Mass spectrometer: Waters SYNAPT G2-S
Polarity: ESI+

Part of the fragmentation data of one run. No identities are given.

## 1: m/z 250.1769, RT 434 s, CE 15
strong (>30%): 115.0481 121.0975 132.0904 142.0746 149.9091 150.9115 168.0938 168.9238 192.1156 193.1041 195.1140 206.1231 206.1936 210.0521

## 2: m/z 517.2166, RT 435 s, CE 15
strong (>30%): 107.0835 138.1033 235.1364 242.9791 265.1466 326.1256 345.2073 345.2475 351.2918 438.2970 447.2889 461.1983 486.3664 517.2189

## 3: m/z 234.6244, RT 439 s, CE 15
strong (>30%): 109.1012 135.0809 136.8725 137.0970 140.9905 150.9141 151.9225 153.0290 153.0750 156.8978 166.0195 191.0068 195.1377 196.9348

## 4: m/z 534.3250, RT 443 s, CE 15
strong (>30%): 119.0866 192.0945 204.0744 261.0089 277.2535 310.8181 317.1382 332.2434 357.2029 359.2199 361.2747 425.1898 441.1135 481.2558

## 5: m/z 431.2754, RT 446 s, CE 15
strong (>30%): 431.2731
medium (5-30%): 133.1010 144.0443 146.1068 147.1072 153.0913 161.1308 196.1278 213.1614 251.0619 261.1289 273.1277 289.8524 413.2956

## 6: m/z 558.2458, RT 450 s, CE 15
strong (>30%): 438.2958
medium (5-30%): 142.9389 144.9386 155.0145 383.2188 439.2968 439.3087 460.2716 460.2820 478.2973 482.4707 558.2466
weak (<5%): 105.0712 486.6826

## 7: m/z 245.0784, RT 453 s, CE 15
strong (>30%): 107.9506 107.9833 120.0847 141.1170 142.9311 149.0193 155.1239 158.8943 172.8436 198.9549 212.1161 215.8919 230.0105 240.9225

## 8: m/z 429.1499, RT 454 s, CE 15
strong (>30%): 103.0514 105.0690 107.0875 133.1050 137.1346 159.1148 218.0978 225.1646 257.9215 260.0729 307.1150 321.2558 353.7664 414.3022

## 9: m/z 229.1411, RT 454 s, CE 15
strong (>30%): 134.8940 144.9941 159.0921 160.0976 167.0786 175.1107 229.1426
medium (5-30%): 105.0711 117.0727 126.0494 128.0582 188.0644

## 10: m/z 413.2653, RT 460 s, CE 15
strong (>30%): 105.0681 165.9885 169.1002 176.0131 189.0169 205.1248 221.1659 281.1071 300.8884 323.2733 333.7643 371.9834 372.1706 413.2596

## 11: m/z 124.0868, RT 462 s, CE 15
strong (>30%): 111.2668

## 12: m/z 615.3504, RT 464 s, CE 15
strong (>30%): 147.1180 248.0868 266.1561 328.2173 381.1578 439.3130 439.3241 440.3204 473.2270 491.6879 523.0079 579.2986 615.3414 615.3548

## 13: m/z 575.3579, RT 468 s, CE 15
strong (>30%): 135.0441 161.0670 304.3100 328.8099 363.2379 377.7927 396.7704 420.6727 421.3529 447.2790 463.2969 533.7469 549.3079 553.1514

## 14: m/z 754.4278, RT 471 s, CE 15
strong (>30%): 754.4269
medium (5-30%): 693.0634
weak (<5%): 199.1707 211.0855 258.9821 496.5059 521.3682 610.5066 638.3191 653.3273 661.6477 686.0629 689.0846 689.3813

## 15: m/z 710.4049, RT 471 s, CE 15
strong (>30%): 710.3980
medium (5-30%): 199.1676
weak (<5%): 101.9185 500.7174 576.2886 593.8174 624.3273 627.2894 628.9446 663.3351 684.4684 687.5079 704.3602 705.3871

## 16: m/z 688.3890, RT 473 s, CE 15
strong (>30%): 688.3876
medium (5-30%): 219.1506 265.0016 457.4370 515.7792 657.6627 667.1515 677.5087
weak (<5%): 233.8613 339.7402 459.0287 466.3143 618.2692 685.3300

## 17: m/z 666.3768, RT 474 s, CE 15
strong (>30%): 666.3793
medium (5-30%): 199.1702
weak (<5%): 200.1713 393.2097 411.1302 460.2580 479.3995 541.7975 579.7087 590.1591 598.9968 628.0771 628.7256 654.5284

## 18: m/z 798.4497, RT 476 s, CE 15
strong (>30%): 798.4520
medium (5-30%): 199.1687 732.9210 757.3802 775.4526
weak (<5%): 216.9207 321.0656 393.2142 515.7543 733.4297 734.2348 759.2700 775.1209 796.9473

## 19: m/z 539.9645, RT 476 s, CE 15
strong (>30%): 203.1072 334.7620 539.9644
medium (5-30%): 141.0685 268.8537 272.9399 289.2179 328.6561 328.8978 363.2397 367.2286 393.0517 480.3162 531.4473

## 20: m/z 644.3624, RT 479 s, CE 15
strong (>30%): 644.3627
medium (5-30%): 411.0771 430.2007 436.7612 545.7708 555.1135 562.3948 604.0084 621.7100 627.5402 633.8444 637.4523 642.6852 642.8531

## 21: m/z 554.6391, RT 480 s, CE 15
strong (>30%): 163.0390 186.9138 227.2012 242.1690 256.0693 364.8080 365.1455 375.1699 388.7589 399.3419 436.0374 438.2999 460.8371 544.8198

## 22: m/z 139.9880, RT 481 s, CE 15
strong (>30%): 102.0734 107.9988 114.0505 121.0290 128.0841

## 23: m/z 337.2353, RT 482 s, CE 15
strong (>30%): 337.2330
medium (5-30%): 128.9116 133.0529 135.0265 167.0858 175.0763 243.1059 248.1673 253.9506 266.0871 279.9057 301.9822 307.1915 319.2262

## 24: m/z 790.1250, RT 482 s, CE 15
strong (>30%): 241.8847 656.7994 674.9225 713.3500 714.0450 733.6731 746.0930 753.5819 756.1754 759.3511 761.1050 762.4890 774.0911 790.1167

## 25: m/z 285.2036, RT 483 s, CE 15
strong (>30%): 128.0637 135.8685 139.0019 143.0852 145.1021 156.0956 159.0689 175.1125 189.1224 201.0862 231.1354 241.1569 245.9656

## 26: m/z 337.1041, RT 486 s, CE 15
strong (>30%): 112.8819 126.9698 143.0819 154.9676 157.1516 190.2010 205.8278 268.7103 337.1039
medium (5-30%): 101.9473 128.0612 268.8067 311.8450 328.0382

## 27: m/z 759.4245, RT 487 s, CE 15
strong (>30%): 227.1990 712.9048 715.4062 715.7220 716.4055 717.0743 759.4296
medium (5-30%): 313.2424 563.6760 577.2712 629.9971 689.6768 717.4150 748.1634

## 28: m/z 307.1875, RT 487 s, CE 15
strong (>30%): 115.0522 117.0727 135.1183 156.8908 160.8984 161.0687 209.8747 250.9088 273.1650 273.9431 278.1166 294.8258 307.1861
medium (5-30%): 125.0962

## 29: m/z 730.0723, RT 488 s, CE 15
strong (>30%): 730.0732
medium (5-30%): 227.1983 261.1335 264.2716 368.9057 611.2626 655.3548 657.4064 677.7393 681.3799 686.8846 687.4017 695.3426 722.6851

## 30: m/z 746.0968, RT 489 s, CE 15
strong (>30%): 746.0963
medium (5-30%): 226.8823 227.1991 228.2021 291.1045 328.2856 358.2934 363.2397 365.4053 573.9470 589.3040 700.7266 730.1553 737.1057

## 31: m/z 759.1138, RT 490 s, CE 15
strong (>30%): 227.1994 502.0681 596.0082 666.2786 715.7394 716.0621 717.0800 717.4186 724.4155 724.9224 725.4236 737.4689 739.7629 745.0710

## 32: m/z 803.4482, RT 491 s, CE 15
strong (>30%): 803.4495
medium (5-30%): 227.2015 386.7754 655.3351 683.3915 730.6857 738.1687 746.4215 768.9563 772.3829 776.0748 776.1086 782.0985 801.1855

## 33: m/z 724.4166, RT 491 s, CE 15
strong (>30%): 724.4208
medium (5-30%): 227.1984 626.3465 685.9863 701.7288 702.3881
weak (<5%): 441.1183 635.8104 649.9644 672.3961 701.3933 702.0739 711.8413 712.0372

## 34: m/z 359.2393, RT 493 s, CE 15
strong (>30%): 359.2383
weak (<5%): 137.0329 138.9245 233.1332 258.0032 259.8365 286.1890 288.2045 318.3708 322.3590 325.8627 330.8000 335.9400 343.9633

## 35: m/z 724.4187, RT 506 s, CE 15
strong (>30%): 724.4186
weak (<5%): 227.2006

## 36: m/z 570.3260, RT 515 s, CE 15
strong (>30%): 570.3243
medium (5-30%): 225.0785 227.1980 250.2943 287.1250 331.1720 383.1816 402.2010 432.0940 446.8969 459.2378 525.9839 549.3189 551.3063

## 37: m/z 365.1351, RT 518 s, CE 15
strong (>30%): 365.1335
medium (5-30%): 121.8982 160.9476 161.8332 204.1995 243.0933 250.8784 274.8091 286.1555 323.1004 331.3771 344.1062 345.3407 358.2111

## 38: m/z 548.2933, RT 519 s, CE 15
strong (>30%): 548.2894 548.2988
medium (5-30%): 104.9916 139.0778 412.1675 525.5331 529.5488 546.6270
weak (<5%): 146.0923 322.3179 464.2527 492.3698 519.0299 532.7976

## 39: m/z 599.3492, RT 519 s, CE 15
strong (>30%): 562.4354 599.3510
medium (5-30%): 367.2556 426.4566 463.2524 473.2661 484.1011 512.9725 554.2113 564.7893 569.6445 582.3182 583.3266 583.6528

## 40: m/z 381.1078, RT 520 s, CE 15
strong (>30%): 105.0710 162.0781 199.1089 244.8905 255.3176 290.0877

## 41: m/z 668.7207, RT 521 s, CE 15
strong (>30%): 668.7203
weak (<5%): 222.9258 360.2450 364.8682 435.3300 447.0862 480.4789 485.7471 501.1817 570.6671 639.6962 641.0759 645.9944 666.7581

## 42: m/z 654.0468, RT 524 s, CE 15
strong (>30%): 610.0114 654.0435 654.0554
medium (5-30%): 164.9202 389.2007 433.2000 546.2860 588.1777 588.3359 610.3608 617.1151 624.0166 631.0219 638.3604

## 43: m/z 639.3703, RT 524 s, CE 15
strong (>30%): 639.3707
medium (5-30%): 580.6718 596.0142 605.3433 615.9564
weak (<5%): 255.2300 463.2558 522.4164 595.1122 605.8480 606.4545 610.3589 616.3364 632.8531

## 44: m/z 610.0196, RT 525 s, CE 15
strong (>30%): 610.0191
weak (<5%): 121.0658 227.1974 507.2725 522.2917 530.0593 565.9832 568.6364 571.3178 581.3206 587.2320 587.9947 591.0031 603.8323

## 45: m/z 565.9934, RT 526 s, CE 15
strong (>30%): 565.9943
weak (<5%): 126.0240 155.0692 202.9120 227.2002 228.2032 271.1556 396.1013 407.2098 419.2221 491.7140 507.2783 521.9595 527.7969

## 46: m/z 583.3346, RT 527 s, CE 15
strong (>30%): 583.3352
weak (<5%): 227.2017 407.2037 415.0781 419.2574 453.8583 482.5327 517.2950 523.2656 537.3074 540.3154 550.7137 562.3196 575.7130

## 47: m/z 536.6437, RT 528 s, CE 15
strong (>30%): 227.2002 536.6427
medium (5-30%): 228.2032
weak (<5%): 184.1055 247.9206 331.1707 464.2534 479.2404 495.2739 495.2902 495.7784 505.5275 529.3322 532.4825

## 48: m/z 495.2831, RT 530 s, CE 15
strong (>30%): 495.2833
weak (<5%): 227.1999

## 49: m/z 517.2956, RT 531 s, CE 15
strong (>30%): 227.1993 517.2901
medium (5-30%): 228.2065 229.2100 287.1455 354.1341 407.2053 408.4799
weak (<5%): 228.2005 304.0175 357.3219 398.9811 489.4408 504.3737

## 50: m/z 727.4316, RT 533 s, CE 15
strong (>30%): 727.4304
medium (5-30%): 227.2001 228.2043 659.3942 695.4271
weak (<5%): 255.2308 256.2337 485.2672 497.2658 661.4047 694.4008 694.4164 694.9153 705.4164

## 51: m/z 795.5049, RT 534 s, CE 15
strong (>30%): 795.5051

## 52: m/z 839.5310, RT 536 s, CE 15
strong (>30%): 804.4708 839.5307
medium (5-30%): 804.9741 805.4780 805.9767 806.4695
weak (<5%): 255.2302 397.1851 676.6859 738.4338 760.9520 761.4559 784.2167 806.9725

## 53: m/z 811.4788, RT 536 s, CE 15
strong (>30%): 811.4806
medium (5-30%): 177.1130 227.2018 247.2042 255.2324 369.1715 717.4274 746.4222 782.4603 782.9488 782.9677 783.4506 783.4654 792.8038

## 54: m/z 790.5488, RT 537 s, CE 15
strong (>30%): 227.2032 255.2296 256.2328 760.4459 760.9459 760.9627
medium (5-30%): 228.2018 255.2368 620.1418 663.3350 707.4474 723.4258 760.4650 761.4502

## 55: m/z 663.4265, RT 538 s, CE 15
strong (>30%): 663.4260
weak (<5%): 255.2291 463.2462

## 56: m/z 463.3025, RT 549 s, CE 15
strong (>30%): 463.3040
medium (5-30%): 138.9722 143.0866 177.0307 200.8606 227.2053 248.7536 268.1257 288.1524 337.1628 338.1659 339.6659 393.2636 425.2082

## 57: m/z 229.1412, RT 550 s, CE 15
strong (>30%): 106.9547 132.8230 133.0768 139.0531 148.1137 149.8214 159.0649 173.8050 188.2127 196.0021 212.0187 218.1850 220.8469 229.1422

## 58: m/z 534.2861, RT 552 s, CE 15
strong (>30%): 123.1181 156.1024 178.0810 179.1082 227.2018 282.2946 386.7895 398.8697 424.2791 459.8043 467.3671 471.3362 482.4012 534.2874

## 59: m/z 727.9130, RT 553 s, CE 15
strong (>30%): 339.1550 417.2231 615.1319 651.8398 669.9962 706.3979 727.9165
medium (5-30%): 444.7777 459.5525 464.1083 477.9394 608.8611 660.8780 686.4050

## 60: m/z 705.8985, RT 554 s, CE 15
strong (>30%): 184.8914 216.9248 284.2664 298.2793 396.8690 549.2934 564.8373 588.6480 621.2758 630.8702 642.6735 665.4142 675.8960 705.8962

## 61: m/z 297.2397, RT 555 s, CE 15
strong (>30%): 112.0953 115.9019 130.0655 172.0401 197.9316 199.1859 209.1404 209.2327 215.8576 218.0042 219.2011 265.7807 291.8622 297.2380

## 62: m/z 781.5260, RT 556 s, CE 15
strong (>30%): 781.5255
medium (5-30%): 227.2022 265.0472 518.1750 524.7086 547.2322 592.4711 676.4701 714.5535 718.4995 736.0991 736.7661 739.6757 746.9034

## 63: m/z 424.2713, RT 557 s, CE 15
strong (>30%): 109.1015 124.9718 135.0266 155.0663 167.1224 186.9139 200.8634 205.0861 234.1458 262.8436 344.8376 383.1602 384.1917 385.1825

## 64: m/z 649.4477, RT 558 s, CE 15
strong (>30%): 649.4474
weak (<5%): 125.9037 154.9043 157.0678 172.2152 321.8102 402.8652 495.6553 540.5400 603.3293 619.3610 619.3769 621.3693 628.0464

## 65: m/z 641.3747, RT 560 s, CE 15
strong (>30%): 641.3666 641.3814
medium (5-30%): 145.8494 255.2341 339.1515 423.1193 481.2599 502.3145 529.2642 575.3416 575.8494 579.9164 597.3520 625.1472

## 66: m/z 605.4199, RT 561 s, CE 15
strong (>30%): 531.3157 531.8102 575.3353 575.8344 583.0034 605.4186
medium (5-30%): 200.8621 228.8816 255.2312 274.8389 379.1994 577.8481 578.3580 583.0130

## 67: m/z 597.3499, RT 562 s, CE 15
strong (>30%): 255.2362 597.3544
medium (5-30%): 114.1439 396.2834 416.7863 422.1710 509.8013 525.1824 531.3112 531.6388 537.0553 576.6982 591.3530 597.3418

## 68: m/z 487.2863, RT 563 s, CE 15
strong (>30%): 487.2858
weak (<5%): 255.2341 460.0956

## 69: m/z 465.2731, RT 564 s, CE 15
strong (>30%): 465.2742
weak (<5%): 171.0624 186.1048 214.2541 255.2335 256.2326 256.2405 273.8817 330.1655 400.6949 439.7114 446.4195 452.7382 455.0041

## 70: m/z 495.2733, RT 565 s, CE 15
strong (>30%): 255.2319
medium (5-30%): 121.0167 185.0390 218.1063 233.0770 234.8082 253.2165 298.3464 322.3514 331.1792 465.2748 476.8067
weak (<5%): 218.8305 362.8592

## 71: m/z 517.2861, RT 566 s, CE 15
strong (>30%): 110.1035 141.9523 200.8631 245.0002 255.2323 256.2397 303.8109 373.2355 385.1817 451.0274 490.3028
medium (5-30%): 202.8666 394.3017 493.2491

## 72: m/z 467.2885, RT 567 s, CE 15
strong (>30%): 467.2887
weak (<5%): 240.1779 285.9967 343.1988 350.8770 351.2608 356.3979 367.3020 382.1435 411.0277 425.3471 428.6849 458.3072 460.1547

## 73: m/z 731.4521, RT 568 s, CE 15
strong (>30%): 731.4484
medium (5-30%): 255.2311
weak (<5%): 106.9514 195.9943 256.2304 256.2371 283.2634 322.9774 478.3365 657.8924 683.5718 686.0494 710.6572 713.5234

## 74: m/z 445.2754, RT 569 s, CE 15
strong (>30%): 184.8912 359.0558 445.2728
medium (5-30%): 107.0518 107.9675 158.8778 158.9630 194.9604 242.8490 296.0609 410.3367 415.6894 428.1953 445.2816

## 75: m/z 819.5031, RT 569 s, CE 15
strong (>30%): 819.4982
medium (5-30%): 255.2315
weak (<5%): 256.2342 706.0821 709.7966 735.4732 735.4894 751.4654 752.4384 752.4608 752.9528 753.4577 760.5634 803.5651

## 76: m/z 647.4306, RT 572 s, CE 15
strong (>30%): 647.4304
weak (<5%): 419.2225

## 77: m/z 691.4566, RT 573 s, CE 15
strong (>30%): 691.4583
medium (5-30%): 283.2640 284.8206 485.2256 520.6466 597.6708 602.1248 650.8638 664.8912
weak (<5%): 144.9256 502.2192 508.9368 653.6650 660.2424

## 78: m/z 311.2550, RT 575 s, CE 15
strong (>30%): 311.2534
medium (5-30%): 110.0803 131.0351 133.0228 144.9400 157.0896 184.8898 188.0717 253.9295 254.2814 267.1471 268.0788 287.1797 300.7366

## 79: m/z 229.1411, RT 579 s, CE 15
strong (>30%): 146.9747 156.8586 183.9284 186.1106 229.1405
medium (5-30%): 108.0778 115.1460 116.0076 126.0950 132.0806 173.8161 193.1879 204.1454 223.1440

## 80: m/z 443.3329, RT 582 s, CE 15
strong (>30%): 443.3310
medium (5-30%): 173.0807 184.8884 184.9765 200.8645 283.2657 283.8758 292.2623 313.1967 315.1522 339.8392 340.2105 345.1864 386.2413

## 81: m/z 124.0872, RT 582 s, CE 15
strong (>30%): 106.5233 124.0855
medium (5-30%): 124.0905

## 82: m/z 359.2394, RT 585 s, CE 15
strong (>30%): 359.2396
medium (5-30%): 184.8881 224.0311 232.0599 249.0463 274.0868 325.3607
weak (<5%): 169.8940 237.1009 270.1305 270.8988 287.1249 317.1263 320.1613

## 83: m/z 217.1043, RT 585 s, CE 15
strong (>30%): 122.0933 128.0627 134.0682 135.0912 173.1451 194.0682 201.1224
medium (5-30%): 134.0741 150.0369 160.0865 160.0919 165.1268 174.1260 191.9959

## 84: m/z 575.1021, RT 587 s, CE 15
strong (>30%): 137.8485 155.0815 224.0570 227.0923 299.1649 302.8214 326.9384 415.1054 423.1051 442.7670 474.2641 490.7384 525.2373 565.1725

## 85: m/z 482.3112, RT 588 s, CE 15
strong (>30%): 214.0163 296.1669 441.2998 482.3171
medium (5-30%): 175.0315 185.8887 265.0789 301.1201 327.2961 352.8703 357.9050 361.2497 396.8006 448.7467

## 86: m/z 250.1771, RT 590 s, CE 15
strong (>30%): 107.0844 122.0613 149.0697 165.0759 170.0906 189.1583 208.1089 220.0885 227.7511 250.1788

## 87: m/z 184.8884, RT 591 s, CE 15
strong (>30%): 100.9588 103.0535 127.0540 172.0946
medium (5-30%): 144.0596

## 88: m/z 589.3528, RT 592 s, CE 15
strong (>30%): 589.3528
weak (<5%): 181.0065 186.2044 252.8760 277.9054 283.2639 393.7614 403.2229 427.0977 497.4665 500.2202 507.1933 533.6536 584.1164

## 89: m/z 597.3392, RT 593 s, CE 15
strong (>30%): 200.8630 283.2642 567.3480 597.3444
medium (5-30%): 122.9272 192.0246 224.9245 268.8519 311.1197 327.0768 327.0961 505.3578 567.3284 568.1511

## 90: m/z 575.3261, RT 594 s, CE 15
strong (>30%): 283.2610 575.3267
medium (5-30%): 231.0609 342.9688 373.3516 409.8206 448.2286 449.1631 496.7564 504.3651 542.3145 545.3256 546.1024 547.8458

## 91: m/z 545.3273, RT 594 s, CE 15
strong (>30%): 545.3251
weak (<5%): 121.0638 176.0790 184.8873 218.9208 283.2578 283.2638 284.2655 286.7400 311.1215 333.2359 391.3829 461.4680 533.8545
